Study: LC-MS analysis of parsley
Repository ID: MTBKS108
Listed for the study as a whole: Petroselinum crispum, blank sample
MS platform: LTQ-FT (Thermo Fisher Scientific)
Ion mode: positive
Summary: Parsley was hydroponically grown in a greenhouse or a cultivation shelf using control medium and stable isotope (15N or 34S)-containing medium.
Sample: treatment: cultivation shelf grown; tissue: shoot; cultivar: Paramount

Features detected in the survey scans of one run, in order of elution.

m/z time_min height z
888.528 10.82 4.4e4 -
852.586 10.82 4.0e4 -
936.547 10.82 3.9e4 -
368.603 10.82 3.8e4 -
614.339 10.85 1.1e5 -
552.906 10.85 9.6e4 -
691.129 10.85 9.0e4 -
616.675 10.85 7.5e4 -
600.702 10.85 7.1e4 -
532.714 10.85 6.3e4 -
516.740 10.85 6.2e4 -
789.857 10.85 5.7e4 -
591.667 10.85 5.2e4 1
1382.196 10.85 5.2e4 -
618.673 10.85 4.9e4 -
702.635 10.85 4.5e4 -
810.524 10.85 4.4e4 -
921.485 10.85 4.2e4 -
675.627 10.85 4.0e4 -
502.649 10.85 4.0e4 -
804.569 10.85 4.0e4 -
942.505 10.85 3.8e4 -
590.668 10.85 3.8e4 -
602.700 10.85 3.6e4 -
466.725 10.87 1.1e5 -
382.763 10.87 1.0e5 -
890.491 10.87 1.0e5 -
892.489 10.87 9.5e4 -
974.452 10.87 6.6e4 -
790.555 10.87 6.5e4 1
614.368 10.87 6.4e4 -
976.450 10.87 6.4e4 -
774.582 10.87 5.5e4 -
593.647 10.87 5.5e4 -
448.752 10.87 5.1e4 -
858.544 10.87 5.0e4 -
960.475 10.87 4.7e4 -
874.517 10.87 4.5e4 -
432.778 10.87 4.5e4 -
876.513 10.87 4.2e4 -
776.578 10.87 3.9e4 -
958.478 10.87 3.8e4 -
594.646 10.87 3.8e4 -
636.627 10.87 3.7e4 -
595.645 10.87 3.6e4 -
614.357 10.89 9.0e4 -
298.802 10.89 8.9e4 -
691.146 10.89 8.7e4 -
552.920 10.89 7.7e4 -
606.658 10.89 7.0e4 -
472.681 10.89 6.5e4 -
690.620 10.89 6.4e4 -
982.406 10.89 5.5e4 -
894.485 10.89 4.4e4 -
726.562 10.89 4.2e4 -
765.547 10.89 3.9e4 1
597.624 10.89 3.8e4 -
640.604 10.92 1.3e5 -
212.841 10.92 1.0e5 -
622.632 10.92 8.8e4 -
706.593 10.92 6.8e4 1
896.447 10.92 5.7e4 -
608.656 10.92 3.9e4 -
678.608 10.92 3.8e4 -
812.485 10.94 1.1e5 1
898.445 10.94 7.8e4 -
502.634 10.94 6.3e4 -
818.442 10.94 5.2e4 -
684.563 10.94 5.2e4 -
454.709 10.94 4.6e4 -
214.840 10.94 4.6e4 -
796.512 10.94 4.6e4 -
782.535 10.94 4.2e4 -
980.409 10.94 4.0e4 -
641.584 10.94 3.8e4 -
798.510 10.94 3.6e4 -
606.606 10.97 1.4e5 -
614.325 10.97 1.3e5 -
690.568 10.97 1.0e5 -
728.523 10.97 8.7e4 -
386.721 10.97 8.2e4 -
730.521 10.97 7.5e4 -
434.725 10.97 6.8e4 -
516.688 10.97 6.4e4 -
734.480 10.97 6.3e4 -
644.562 10.97 6.2e4 -
608.604 10.97 5.9e4 -
522.697 10.97 5.5e4 -
692.566 10.97 5.4e4 -
646.560 10.97 5.3e4 -
820.438 10.97 5.2e4 -
736.478 10.97 5.0e4 -
348.766 10.97 5.0e4 -
696.576 10.97 4.9e4 -
624.629 10.97 4.9e4 -
880.471 10.97 4.9e4 -
902.404 10.97 4.4e4 -
712.550 10.97 4.4e4 -
904.400 10.97 4.3e4 -
780.537 10.97 4.2e4 -
